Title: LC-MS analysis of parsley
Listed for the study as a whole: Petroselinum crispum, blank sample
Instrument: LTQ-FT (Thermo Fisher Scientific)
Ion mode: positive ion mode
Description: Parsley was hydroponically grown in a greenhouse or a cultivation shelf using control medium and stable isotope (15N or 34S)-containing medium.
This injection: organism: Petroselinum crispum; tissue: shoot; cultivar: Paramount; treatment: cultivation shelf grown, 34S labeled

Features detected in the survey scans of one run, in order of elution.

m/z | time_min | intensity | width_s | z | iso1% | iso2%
1348.9170 | 19.63 | 6.1e4 | 7 | - | - | -
789.8441 | 19.63 | 6.1e4 | 9 | - | - | -
482.1011 | 19.63 | 6.1e4 | 12 | - | - | -
480.4919 | 19.63 | 6.0e4 | 12 | - | - | -
841.1261 | 19.63 | 5.9e4 | 12 | - | - | -
520.4634 | 19.63 | 5.6e4 | 14 | 2 | 89 | -
562.0726 | 19.63 | 5.5e4 | 14 | - | - | -
615.7918 | 19.63 | 5.5e4 | 12 | - | - | -
1343.8796 | 19.63 | 5.4e4 | 9 | - | - | -
552.8884 | 19.63 | 5.3e4 | 7 | - | - | -
1353.9938 | 19.63 | 5.2e4 | 9 | - | - | -
518.3392 | 19.63 | 5.0e4 | 11 | - | - | -
613.6915 | 19.63 | 4.8e4 | 21 | - | - | -
394.9278 | 19.63 | 4.4e4 | 9 | - | - | -
751.7717 | 19.63 | 4.2e4 | 12 | - | - | -
518.0900 | 19.63 | 4.0e4 | 9 | - | - | -
394.9313 | 19.63 | 3.9e4 | 9 | - | - | -
837.2122 | 19.63 | 3.8e4 | 11 | - | - | -
921.4795 | 19.66 | 4.4e4 | 9 | - | - | -
552.9065 | 19.74 | 7.7e4 | 16 | - | - | -
614.3546 | 19.77 | 6.7e4 | 10 | - | - | -
614.3412 | 19.83 | 6.8e4 | 12 | - | - | -
691.1313 | 19.83 | 5.8e4 | 5 | - | - | -
552.8865 | 19.89 | 4.4e4 | 11 | - | - | -
614.3224 | 20.10 | 1.3e5 | 14 | - | - | -
552.8918 | 20.10 | 1.2e5 | 14 | - | - | -
183.0862 | 20.10 | 1.2e5 | 7 | - | - | -
691.1100 | 20.10 | 1.1e5 | 14 | - | - | -
183.0855 | 20.10 | 1.1e5 | 7 | - | - | -
417.1959 | 20.10 | 9.3e4 | 5 | - | - | -
371.1543 | 20.10 | 7.9e4 | 5 | - | - | -
502.6303 | 20.10 | 7.6e4 | 14 | - | - | -
789.8351 | 20.10 | 7.1e4 | 16 | - | - | -
209.1010 | 20.10 | 6.6e4 | 7 | - | - | -
1382.1802 | 20.10 | 6.4e4 | 25 | - | - | -
391.1802 | 20.10 | 6.1e4 | 7 | - | - | -
1125.8697 | 20.10 | 6.1e4 | 26 | - | - | -
1105.7480 | 20.10 | 5.6e4 | 12 | - | - | -
921.4669 | 20.10 | 5.1e4 | 16 | - | - | -
225.0967 | 20.10 | 5.1e4 | 25 | - | - | -
394.9270 | 20.10 | 4.6e4 | 14 | - | - | -
226.1283 | 20.10 | 3.9e4 | 7 | - | - | -
460.7458 | 20.10 | 3.8e4 | 14 | - | - | -
614.3129 | 20.13 | 8.7e4 | 19 | - | - | -
552.8820 | 20.13 | 8.2e4 | 9 | - | - | -
325.1124 | 20.13 | 7.4e4 | 9 | - | - | -
502.6205 | 20.13 | 4.6e4 | 11 | - | - | -
163.0595 | 20.13 | 4.1e4 | 14 | - | - | -
183.0862 | 20.18 | 8.7e4 | 16 | - | - | -
1105.7675 | 20.24 | 4.7e4 | 17 | - | - | -
607.2073 | 20.27 | 1.3e5 | 6 | - | - | -
614.3309 | 20.27 | 1.1e5 | 14 | - | - | -
608.2118 | 20.27 | 1.1e5 | 6 | - | - | -
348.0701 | 20.27 | 1.1e5 | 5 | - | - | -
552.8995 | 20.27 | 1.0e5 | 11 | - | - | -
691.1202 | 20.27 | 9.6e4 | 14 | - | - | -
621.1863 | 20.27 | 9.3e4 | 6 | - | - | -
502.6376 | 20.27 | 6.7e4 | 13 | - | - | -
789.8461 | 20.27 | 6.0e4 | 21 | - | - | -
652.2019 | 20.27 | 5.3e4 | 6 | - | - | -
921.4805 | 20.27 | 4.1e4 | 21 | - | - | -
394.9319 | 20.27 | 4.1e4 | 13 | - | - | -
502.1134 | 20.29 | 1.3e5 | 6 | - | - | -
614.3399 | 20.29 | 9.9e4 | 9 | - | - | -
552.9076 | 20.29 | 8.5e4 | 9 | - | - | -
691.1310 | 20.29 | 8.2e4 | 9 | - | - | -
502.6448 | 20.29 | 5.3e4 | 9 | - | - | -
789.8620 | 20.29 | 5.3e4 | 11 | - | - | -
225.0965 | 20.29 | 4.3e4 | 24 | - | - | -
514.1134 | 20.32 | 8.9e4 | 6 | - | - | -
614.3486 | 20.32 | 8.6e4 | 9 | - | - | -
691.1397 | 20.32 | 7.9e4 | 16 | - | - | -
552.9149 | 20.32 | 6.8e4 | 9 | - | - | -
614.3581 | 20.32 | 6.3e4 | 6 | - | - | -
552.9234 | 20.32 | 5.7e4 | 9 | - | - | -
502.6519 | 20.32 | 3.9e4 | 11 | - | - | -
409.0189 | 20.34 | 3.7e4 | 8 | - | - | -
437.9724 | 20.37 | 4.1e4 | 11 | - | - | -
571.1261 | 20.40 | 5.9e4 | 18 | 1 | 23 | -
550.1971 | 20.40 | 4.6e4 | 18 | - | - | -
472.2383 | 20.59 | 5.2e4 | 43 | - | - | -
183.0859 | 20.74 | 9.5e4 | 22 | 1 | 8 | -
614.3050 | 20.74 | 8.9e4 | 28 | - | - | -
183.0858 | 20.74 | 8.6e4 | 32 | 1 | 9 | -
552.8747 | 20.74 | 7.6e4 | 17 | - | - | -
691.0876 | 20.74 | 7.6e4 | 31 | - | - | -
502.6153 | 20.74 | 5.7e4 | 17 | - | - | -
789.8140 | 20.74 | 4.1e4 | 14 | - | - | -
209.1010 | 20.74 | 3.8e4 | 9 | - | - | -
1382.1270 | 20.74 | 3.7e4 | 26 | - | - | -
1105.7175 | 20.74 | 3.6e4 | 22 | - | - | -
183.0862 | 20.82 | 7.9e4 | 27 | 1 | 10 | -
309.0787 | 20.82 | 7.1e4 | 7 | 2 | 19 | -
617.1498 | 20.82 | 5.6e4 | 15 | - | - | -
614.2949 | 20.82 | 5.4e4 | 8 | - | - | -
552.8660 | 20.82 | 4.5e4 | 10 | - | - | -
691.0769 | 20.82 | 4.4e4 | 7 | - | - | -
358.1703 | 20.99 | 1.1e5 | 41 | - | - | -
614.3211 | 20.99 | 4.0e4 | 16 | - | - | -
510.1771 | 21.18 | 4.2e4 | 42 | 2 | 35 | -
552.8744 | 21.22 | 5.2e4 | 15 | - | - | -
742.2965 | 21.22 | 3.8e4 | 17 | - | - | -
443.6515 | 21.22 | 3.7e4 | 7 | - | - | -
552.8664 | 21.25 | 7.0e4 | 10 | - | - | -
402.1603 | 21.25 | 5.5e4 | 17 | 1 | 18 | -
614.3119 | 21.28 | 7.6e4 | 31 | - | - | -
552.8818 | 21.28 | 6.6e4 | 31 | - | - | -
691.0991 | 21.28 | 6.4e4 | 31 | - | - | -
226.1280 | 21.28 | 5.8e4 | 25 | 1 | 16 | -
502.6204 | 21.28 | 4.4e4 | 19 | - | - | -
614.2942 | 21.31 | 8.3e4 | 20 | - | - | -
691.0785 | 21.31 | 7.1e4 | 14 | - | - | -
247.0566 | 21.31 | 4.6e4 | 24 | 1 | 15 | -
502.6079 | 21.31 | 4.6e4 | 14 | - | - | -
549.2384 | 21.31 | 4.3e4 | 37 | 1 | 29 | -
540.2170 | 21.34 | 1.3e5 | 27 | - | - | -
307.0787 | 21.34 | 8.5e4 | 26 | 1 | 15 | -
436.1697 | 21.34 | 6.6e4 | 31 | 2 | 55 | -
183.0862 | 21.34 | 6.4e4 | 22 | - | - | -
439.1783 | 21.34 | 5.8e4 | 31 | - | - | -
519.2118 | 21.34 | 5.6e4 | 44 | - | - | -
808.0242 | 21.34 | 4.3e4 | 18 | 3 | 117 | -
673.2214 | 21.34 | 4.1e4 | 46 | - | - | -
533.2227 | 21.38 | 1.0e5 | 31 | 2 | 49 | -
247.0577 | 21.38 | 7.9e4 | 22 | - | - | -
517.7179 | 21.38 | 6.4e4 | 42 | - | - | -
644.2643 | 21.38 | 6.1e4 | 22 | 2 | 75 | -
455.1522 | 21.38 | 5.7e4 | 27 | 1 | 17 | -
516.9740 | 21.38 | 5.3e4 | 48 | - | - | -
649.2486 | 21.38 | 5.2e4 | 31 | - | - | -
481.1344 | 21.38 | 4.5e4 | 48 | - | - | -
562.0727 | 21.38 | 4.1e4 | 48 | - | - | -
675.7499 | 21.38 | 4.1e4 | 46 | - | - | -
518.4637 | 21.38 | 4.0e4 | 50 | - | - | -
209.1019 | 21.41 | 1.2e5 | 40 | 1 | 10 | -
325.1127 | 21.41 | 1.1e5 | 24 | 1 | 14 | -
209.1010 | 21.41 | 8.2e4 | 39 | 1 | 15 | -
614.3219 | 21.41 | 7.7e4 | 22 | - | - | -
552.8892 | 21.41 | 6.8e4 | 26 | - | - | -
691.1092 | 21.41 | 6.3e4 | 14 | - | - | -
340.1086 | 21.41 | 6.2e4 | 23 | - | - | -
417.1894 | 21.41 | 5.9e4 | 18 | 1 | 16 | -
738.6623 | 21.41 | 5.2e4 | 22 | 3 | 88 | -
651.7462 | 21.41 | 5.1e4 | 22 | 2 | 52 | -
833.3841 | 21.41 | 4.5e4 | 18 | 2 | 55 | -
1124.1124 | 21.41 | 4.1e4 | 50 | - | - | -
789.8260 | 21.41 | 4.0e4 | 20 | - | - | -
441.1544 | 21.45 | 6.8e4 | 37 | - | - | -
443.6521 | 21.45 | 5.4e4 | 26 | 1 | 40 | -
789.8427 | 21.45 | 4.1e4 | 24 | - | - | -
637.2697 | 21.48 | 7.2e4 | 26 | 1 | 21 | -
540.7186 | 21.48 | 6.0e4 | 26 | - | - | -
533.7242 | 21.48 | 5.3e4 | 14 | 2 | 33 | -
552.8991 | 21.51 | 6.4e4 | 26 | - | - | -
614.3425 | 21.51 | 6.1e4 | 17 | - | - | -
678.2023 | 21.55 | 7.5e4 | 31 | 1 | 27 | -
552.9077 | 21.55 | 5.0e4 | 17 | - | - | -
699.3102 | 21.55 | 4.2e4 | 59 | - | - | -
691.1174 | 21.55 | 4.2e4 | 10 | - | - | -
614.3132 | 21.58 | 7.6e4 | 15 | - | - | -
247.0578 | 21.58 | 6.2e4 | 11 | - | - | -
502.6242 | 21.58 | 4.3e4 | 37 | - | - | -
614.2234 | 21.58 | 3.8e4 | 15 | 1 | 36 | -
698.3065 | 21.64 | 1.3e5 | 66 | - | - | -
552.8816 | 21.67 | 5.6e4 | 19 | - | - | -
719.2361 | 21.86 | 1.2e5 | 102 | - | - | -
209.1017 | 22.41 | 8.3e4 | 10 | - | - | -
183.0859 | 22.41 | 8.2e4 | 52 | - | - | -
209.1009 | 22.41 | 6.8e4 | 8 | - | - | -
614.3498 | 22.41 | 6.6e4 | 14 | - | - | -
417.1962 | 22.41 | 6.1e4 | 8 | - | - | -
552.9168 | 22.41 | 6.0e4 | 10 | - | - | -
691.1412 | 22.41 | 5.5e4 | 15 | - | - | -
502.6540 | 22.41 | 3.8e4 | 17 | - | - | -
614.3389 | 22.44 | 5.1e4 | 33 | - | - | -
552.9055 | 22.44 | 4.5e4 | 31 | - | - | -
691.1290 | 22.44 | 4.3e4 | 37 | - | - | -
614.3632 | 22.47 | 4.8e4 | 17 | - | - | -
720.2396 | 22.47 | 3.7e4 | 96 | - | - | -
183.0861 | 22.56 | 6.9e4 | 35 | 1 | 7 | -
552.9259 | 22.66 | 3.9e4 | 31 | - | - | -
183.0859 | 22.85 | 5.2e4 | 23 | - | - | -
183.0862 | 22.98 | 5.7e4 | 14 | - | - | -
388.1809 | 23.21 | 4.6e4 | 12 | 1 | 17 | -
183.0865 | 23.31 | 4.1e4 | 12 | - | - | -
505.2485 | 23.38 | 9.1e4 | 12 | 1 | 22 | -
384.2223 | 23.42 | 8.0e4 | 16 | 1 | 18 | -
472.2384 | 23.55 | 1.0e5 | 22 | 1 | 21 | 4
382.2067 | 23.59 | 4.7e4 | 12 | - | - | -
502.2488 | 23.76 | 9.5e4 | 14 | 1 | 20 | -
623.2747 | 23.79 | 4.8e4 | 12 | 1 | 24 | -
741.3011 | 23.82 | 1.3e5 | 10 | 1 | 27 | 9
388.1809 | 23.82 | 1.2e5 | 14 | 1 | 12 | -
758.3278 | 23.82 | 6.5e4 | 12 | 1 | 32 | -
409.1102 | 23.82 | 6.0e4 | 16 | - | - | -
779.2569 | 23.82 | 4.8e4 | 12 | 1 | 35 | -
183.0863 | 23.92 | 3.9e4 | 22 | - | - | -
552.2279 | 23.96 | 1.1e5 | 18 | 1 | 26 | 6
420.1859 | 24.02 | 5.1e4 | 12 | 1 | 13 | -
183.0862 | 24.43 | 4.0e4 | 65 | 1 | 8 | -
